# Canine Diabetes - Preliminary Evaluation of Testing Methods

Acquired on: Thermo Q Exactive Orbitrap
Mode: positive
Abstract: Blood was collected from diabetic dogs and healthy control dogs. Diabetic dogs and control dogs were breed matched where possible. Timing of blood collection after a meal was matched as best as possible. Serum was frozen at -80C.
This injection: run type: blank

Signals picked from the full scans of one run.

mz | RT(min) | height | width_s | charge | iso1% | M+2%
286.6424 | 16.59 | 1.1e5 | 6 | - | - | -
135.0315 | 16.59 | 7.2e4 | 2 | - | - | -
89.0081 | 16.59 | 3.5e5 | 2 | - | - | -
93.5030 | 16.60 | 1.0e5 | 6 | - | - | -
311.2207 | 16.60 | 7.0e4 | 8 | - | - | -
81.5204 | 16.60 | 3.1e5 | 3 | - | - | -
414.2684 | 16.60 | 1.0e5 | 7 | - | - | -
367.7227 | 16.60 | 2.1e5 | 62 | - | - | -
297.9417 | 16.60 | 8.2e4 | 91 | - | - | -
113.5182 | 16.61 | 4.7e5 | 121 | - | - | -
413.2651 | 16.61 | 4.4e5 | 6 | - | - | -
92.5031 | 16.61 | 3.3e5 | 5 | - | - | -
111.9860 | 16.61 | 1.4e5 | 3 | - | - | -
70.9910 | 16.62 | 2.2e5 | 3 | - | - | -
286.1464 | 16.62 | 8.9e4 | 4 | - | - | -
149.0227 | 16.62 | 2.5e5 | 8 | - | - | -
265.1313 | 16.63 | 7.7e4 | 3 | - | - | -
285.6446 | 16.63 | 2.9e5 | 4 | - | - | -
286.9052 | 16.63 | 1.4e5 | 187 | - | - | -
131.5731 | 16.63 | 9.5e4 | 3 | - | - | -
149.9877 | 16.63 | 6.7e4 | 8 | - | - | -
81.5204 | 16.63 | 3.1e5 | 2 | - | - | -
359.3701 | 16.64 | 1.1e5 | 6 | - | - | -
91.0083 | 16.64 | 3.9e5 | 2 | - | - | -
70.9909 | 16.64 | 1.9e5 | 1 | - | - | -
93.5030 | 16.64 | 9.5e4 | 7 | - | - | -
131.4927 | 16.64 | 9.4e4 | 4 | - | - | -
92.0063 | 16.64 | 1.3e5 | 5 | - | - | -
111.1427 | 16.64 | 8.5e4 | 2 | - | - | -
358.3668 | 16.65 | 4.2e5 | 6 | - | - | -
91.0083 | 16.65 | 3.8e5 | 1 | - | - | -
112.0503 | 16.65 | 1.3e5 | 2 | - | - | -
84.0575 | 16.65 | 1.2e5 | 4 | - | - | -
102.0658 | 16.66 | 1.3e5 | 17 | - | - | -
111.9865 | 16.66 | 1.2e5 | 2 | - | - | -
99.0136 | 16.66 | 1.1e5 | 20 | - | - | -
74.0964 | 16.66 | 3.0e5 | 107 | - | - | -
83.0404 | 16.67 | 6.5e4 | 3 | - | - | -
369.2229 | 16.67 | 6.9e4 | 5 | - | - | -
89.0081 | 16.68 | 3.6e5 | 7 | - | - | -
81.5204 | 16.68 | 3.1e5 | 4 | - | - | -
119.0254 | 16.68 | 1.8e5 | 124 | - | - | -
593.1563 | 16.68 | 1.4e5 | 3 | - | - | -
112.0489 | 16.68 | 1.3e5 | 4 | - | - | -
84.0575 | 16.68 | 1.3e5 | 3 | - | - | -
91.0082 | 16.69 | 3.5e5 | 1 | - | - | -
223.0627 | 16.69 | 2.9e5 | 3 | - | - | -
74.0964 | 16.69 | 2.8e5 | 3 | - | - | -
371.0997 | 16.69 | 1.8e5 | 3 | 1 | 38 | 26
611.1760 | 16.69 | 9.8e4 | 2 | 1 | 58 | 40
595.1551 | 16.69 | 7.3e4 | 2 | - | - | -
295.2259 | 16.69 | 1.4e5 | 88 | - | - | -
445.1188 | 16.69 | 1.2e5 | 3 | 1 | 37 | -
131.4929 | 16.69 | 1.0e5 | 4 | - | - | -
594.1564 | 16.69 | 7.9e4 | 3 | - | - | -
111.0512 | 16.71 | 3.3e5 | 12 | - | - | -
131.5729 | 16.71 | 1.1e5 | 4 | - | - | -
91.0083 | 16.71 | 3.6e5 | 3 | - | - | -
70.9909 | 16.72 | 2.1e5 | 1 | - | - | -
135.0661 | 16.72 | 7.6e4 | 2 | - | - | -
110.9891 | 16.73 | 3.1e5 | 3 | - | - | -
111.9862 | 16.73 | 1.3e5 | 3 | - | - | -
187.1258 | 16.73 | 6.6e4 | 2 | - | - | -
81.5204 | 16.75 | 3.2e5 | 5 | - | - | -
70.9909 | 16.75 | 1.9e5 | 2 | - | - | -
91.5020 | 16.75 | 1.8e5 | 89 | - | - | -
141.1020 | 16.75 | 7.6e4 | 17 | - | - | -
90.5043 | 16.75 | 4.6e5 | 216 | - | - | -
91.0082 | 16.75 | 4.4e5 | 1 | - | - | -
89.0081 | 16.75 | 3.4e5 | 1 | - | - | -
92.5031 | 16.75 | 3.4e5 | 5 | - | - | -
131.4933 | 16.75 | 1.2e5 | 3 | - | - | -
83.0403 | 16.75 | 8.2e4 | 3 | - | - | -
110.8971 | 16.75 | 6.6e4 | 1 | - | - | -
84.0575 | 16.76 | 1.5e5 | 3 | - | - | -
228.1951 | 16.76 | 2.7e5 | 9 | 1 | 18 | -
93.5029 | 16.77 | 1.0e5 | 1 | - | - | -
111.9878 | 16.77 | 1.1e5 | 4 | - | - | -
226.1792 | 16.77 | 9.3e4 | 3 | - | - | -
930.2239 | 16.77 | 7.3e4 | 1 | - | - | -
112.0490 | 16.78 | 1.3e5 | 6 | - | - | -
367.3350 | 16.78 | 3.6e5 | 110 | - | - | -
131.4953 | 16.78 | 1.1e5 | 3 | - | - | -
114.5182 | 16.78 | 1.0e5 | 7 | - | - | -
89.0081 | 16.78 | 3.3e5 | 2 | - | - | -
92.0064 | 16.79 | 1.5e5 | 9 | - | - | -
91.0083 | 16.79 | 3.6e5 | 2 | - | - | -
70.9910 | 16.79 | 1.8e5 | 3 | - | - | -
90.0083 | 16.79 | 7.9e4 | 2 | - | - | -
776.2311 | 16.80 | 1.4e5 | 6 | - | - | -
556.4433 | 16.80 | 2.1e5 | 64 | - | - | -
83.0414 | 16.80 | 7.4e4 | 2 | - | - | -
110.9906 | 16.80 | 2.9e5 | 3 | - | - | -
225.1341 | 16.81 | 9.4e4 | 17 | - | - | -
555.4399 | 16.81 | 4.5e5 | 81 | - | - | -
106.0456 | 16.81 | 2.2e5 | 18 | - | - | -
84.0575 | 16.81 | 1.5e5 | 3 | - | - | -
778.2284 | 16.81 | 9.4e4 | 5 | 1 | 46 | -
284.3304 | 16.81 | 7.9e4 | 7 | - | - | -
74.0600 | 16.81 | 4.2e5 | 46 | - | - | -
